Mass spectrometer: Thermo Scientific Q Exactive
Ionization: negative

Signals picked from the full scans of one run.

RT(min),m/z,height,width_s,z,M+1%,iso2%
11.67,433.160,1.3e5,14,-,-,-
11.67,278.118,1.3e5,15,-,-,-
11.67,71.014,1.2e5,35,-,-,-
11.67,143.035,7.8e4,15,-,-,-
11.67,343.066,7.5e4,6,-,-,-
11.67,86.025,7.4e4,80,-,-,-
11.67,151.061,7.0e4,19,-,-,-
11.67,116.034,6.9e4,18,-,-,-
11.67,215.010,6.3e4,8,-,-,-
11.67,358.113,6.2e4,13,-,-,-
11.67,308.129,5.0e4,15,-,-,-
11.69,211.073,3.2e5,19,-,-,-
11.69,112.052,3.1e5,8,-,-,-
11.69,222.047,3.1e5,28,-,-,-
11.69,243.091,2.2e5,21,-,-,-
11.69,104.062,2.0e5,19,-,-,-
11.69,77.015,1.9e5,21,-,-,-
11.69,99.027,1.6e5,18,-,-,-
11.69,365.140,1.5e5,15,-,-,-
11.69,130.041,1.5e5,7,-,-,-
11.69,232.077,1.5e5,19,-,-,-
11.69,151.059,1.3e5,13,-,-,-
11.69,343.075,1.1e5,24,-,-,-
11.69,376.143,1.0e5,22,-,-,-
11.69,334.128,8.6e4,21,-,-,-
11.69,619.244,8.4e4,10,-,-,-
11.69,165.059,7.2e4,21,-,-,-
11.69,372.160,6.9e4,14,-,-,-
11.69,107.036,6.7e4,18,-,-,-
11.69,275.108,6.6e4,14,-,-,-
11.69,353.149,6.4e4,13,-,-,-
11.72,186.080,4.1e5,21,-,-,-
11.72,377.139,3.9e5,28,-,-,-
11.72,229.066,3.9e5,19,-,-,-
11.72,393.142,3.9e5,31,-,-,-
11.72,135.048,3.7e5,22,-,-,-
11.72,120.057,3.3e5,21,-,-,-
11.72,169.070,2.3e5,19,-,-,-
11.72,373.126,2.2e5,25,-,-,-
11.72,239.077,2.1e5,22,-,-,-
11.72,201.071,2.0e5,22,-,-,-
11.72,370.934,1.9e5,11,-,-,-
11.72,371.391,1.8e5,13,-,-,-
11.72,430.177,1.5e5,17,-,-,-
11.72,183.994,1.4e5,7,-,-,-
11.72,148.998,1.4e5,11,-,-,-
11.72,161.045,1.1e5,21,-,-,-
11.72,228.082,9.8e4,18,-,-,-
11.72,107.042,9.5e4,25,-,-,-
11.72,121.033,9.2e4,17,-,-,-
11.72,331.114,7.9e4,29,-,-,-
11.72,156.067,7.8e4,24,-,-,-
11.72,141.071,7.7e4,14,-,-,-
11.72,350.155,7.2e4,13,-,-,-
11.72,378.385,7.1e4,13,-,-,-
11.72,377.914,6.6e4,27,-,-,-
11.72,210.076,6.5e4,24,-,-,-
11.72,339.200,6.4e4,20,-,-,-
11.72,71.032,6.2e4,11,-,-,-
11.72,259.077,5.9e4,26,-,-,-
11.72,134.036,5.9e4,21,-,-,-
11.72,182.066,5.6e4,7,-,-,-
11.72,579.225,5.3e4,7,-,-,-
11.72,138.067,5.3e4,15,-,-,-
11.74,564.233,3.8e5,28,-,-,-
11.74,227.087,3.5e5,330,-,-,-
11.74,88.040,2.4e5,21,-,-,-
11.74,158.939,1.9e5,28,-,-,-
11.74,149.113,1.6e5,21,-,-,-
11.74,76.028,1.4e5,21,-,-,-
11.74,86.051,1.3e5,18,-,-,-
11.74,221.159,1.1e5,13,-,-,-
11.74,255.090,8.1e4,24,-,-,-
11.74,116.033,8.0e4,13,-,-,-
11.74,297.153,7.2e4,17,-,-,-
11.74,136.103,6.9e4,13,-,-,-
11.74,89.070,6.7e4,10,-,-,-
11.74,230.078,6.3e4,22,-,-,-
11.74,128.005,6.0e4,7,-,-,-
11.74,147.048,5.8e4,18,-,-,-
11.74,75.063,5.5e4,18,-,-,-
11.74,244.216,5.2e4,21,-,-,-
11.74,154.124,4.7e4,10,-,-,-
11.74,223.157,4.6e4,13,-,-,-
11.74,103.031,4.2e4,21,-,-,-
11.76,118.082,4.0e5,21,-,-,-
11.76,123.092,2.8e5,21,-,-,-
11.76,379.381,2.7e5,6,-,-,-
11.76,167.134,2.4e5,21,-,-,-
11.76,105.072,2.1e5,11,-,-,-
11.76,184.152,1.8e5,21,-,-,-
11.76,311.169,1.3e5,34,-,-,-
11.76,249.069,1.2e5,29,-,-,-
11.76,115.007,8.3e4,120,-,-,-
11.76,326.097,8.0e4,24,-,-,-
11.76,225.054,6.4e4,24,-,-,-
11.76,392.139,6.3e4,17,-,-,-
11.76,181.054,5.0e4,20,-,-,-
11.76,378.378,4.7e4,19,-,-,-
11.76,195.051,4.2e4,24,-,-,-
11.76,116.080,4.0e4,76,-,-,-
11.79,564.225,4.0e5,28,-,-,-
11.79,380.153,1.7e5,27,-,-,-
11.79,331.097,6.5e4,15,-,-,-
11.79,212.068,6.3e4,40,-,-,-
11.79,141.092,6.2e4,94,-,-,-
11.79,114.056,6.0e4,18,-,-,-
11.79,85.018,4.2e4,24,-,-,-
11.79,119.050,4.1e4,23,-,-,-
11.81,378.912,2.6e5,17,-,-,-
11.81,220.949,9.8e4,18,-,-,-
11.81,461.149,6.7e4,34,-,-,-
11.81,372.129,6.0e4,17,-,-,-
11.81,215.033,5.2e4,21,-,-,-
11.81,377.909,4.6e4,18,-,-,-
11.81,116.888,3.8e4,27,-,-,-
11.81,167.997,3.8e4,17,-,-,-
11.81,269.249,3.7e4,76,-,-,-
11.81,225.027,3.5e4,55,-,-,-
11.81,345.016,3.4e4,37,-,-,-
11.83,140.963,9.7e4,20,-,-,-
11.83,122.022,6.5e4,14,-,-,-
11.83,120.987,5.6e4,31,-,-,-
11.83,189.047,4.0e4,6,-,-,-
11.86,262.123,1.3e5,11,-,-,-
11.86,183.061,7.7e4,37,-,-,-
11.86,322.144,6.4e4,10,-,-,-
11.86,243.082,3.9e4,33,-,-,-
11.88,289.050,2.3e5,38,-,-,-
11.90,244.113,2.9e5,23,-,-,-
11.90,367.028,5.4e4,13,-,-,-
11.90,377.130,4.7e4,11,-,-,-
11.90,197.020,4.0e4,97,-,-,-
11.90,211.000,3.6e4,45,-,-,-
11.93,112.052,2.9e5,317,-,-,-
11.93,114.992,3.9e4,29,-,-,-
11.93,115.921,3.7e4,24,-,-,-
11.93,148.952,3.6e4,102,-,-,-
11.95,99.009,4.8e4,26,-,-,-
11.95,152.047,3.8e4,56,-,-,-
11.98,116.972,5.7e4,63,-,-,-
12.02,140.964,8.2e4,28,-,-,-
12.02,202.049,3.8e4,67,-,-,-
12.10,130.135,6.3e4,22,-,-,-
12.10,95.011,5.0e4,22,-,-,-
12.10,160.025,5.0e4,15,-,-,-
12.10,185.158,4.3e4,13,-,-,-
12.10,261.067,4.0e4,26,-,-,-
12.12,116.035,5.6e4,73,-,-,-
12.12,381.107,3.4e4,16,-,-,-
12.17,94.951,5.4e4,28,-,-,-
12.19,94.005,6.7e4,70,-,-,-
12.22,76.970,3.0e5,77,-,-,-
12.22,74.016,4.8e4,42,-,-,-
12.22,162.068,4.6e4,15,-,-,-
12.22,285.121,4.5e4,10,-,-,-
12.39,140.963,9.2e4,12,-,-,-
12.39,94.951,5.9e4,38,-,-,-
12.44,115.051,1.7e5,10,-,-,-
12.49,173.957,4.4e4,66,-,-,-
12.49,145.971,3.4e4,40,-,-,-
12.57,123.989,6.1e4,63,-,-,-
12.57,95.010,6.0e4,22,-,-,-
12.57,101.981,4.7e4,50,-,-,-
12.62,112.937,4.0e4,10,-,-,-
12.66,182.989,3.9e4,50,-,-,-
12.69,162.960,2.7e5,49,-,-,-
12.71,228.932,2.0e5,44,-,-,-
12.71,100.986,9.4e4,62,-,-,-
12.74,270.943,1.2e5,44,-,-,-
12.74,143.991,9.2e4,53,-,-,-
12.74,144.975,7.5e4,46,-,-,-
12.74,220.945,3.6e4,46,-,-,-
12.74,352.946,3.4e4,44,-,-,-
12.76,188.939,1.7e5,47,-,-,-
12.76,198.954,5.0e4,50,-,-,-
12.76,204.913,4.7e4,44,-,-,-
12.76,244.906,3.5e4,44,-,-,-
12.79,246.981,1.5e5,56,-,-,-
12.79,294.904,6.8e4,41,-,-,-
12.79,328.985,4.5e4,55,-,-,-
12.79,310.935,4.5e4,46,-,-,-
12.79,334.897,4.3e4,36,-,-,-
12.79,268.925,3.7e4,43,-,-,-
12.79,280.957,3.7e4,40,-,-,-
12.79,272.922,3.6e4,37,-,-,-
12.79,206.950,3.6e4,36,-,-,-
12.81,181.009,3.7e5,53,-,-,-
12.81,154.947,3.1e5,68,-,-,-
12.81,204.971,2.7e5,49,-,-,-
12.81,286.974,6.6e4,49,-,-,-
12.81,116.972,3.7e4,14,-,-,-
12.84,223.020,1.2e5,79,-,-,-
12.84,232.979,6.0e4,63,-,-,-
12.84,256.996,4.2e4,43,-,-,-
12.86,196.994,1.3e5,69,-,-,-
12.86,183.069,6.5e4,50,-,-,-
12.86,130.135,5.2e4,13,-,-,-
12.86,116.112,4.0e4,13,-,-,-
12.89,285.990,4.6e4,12,-,-,-
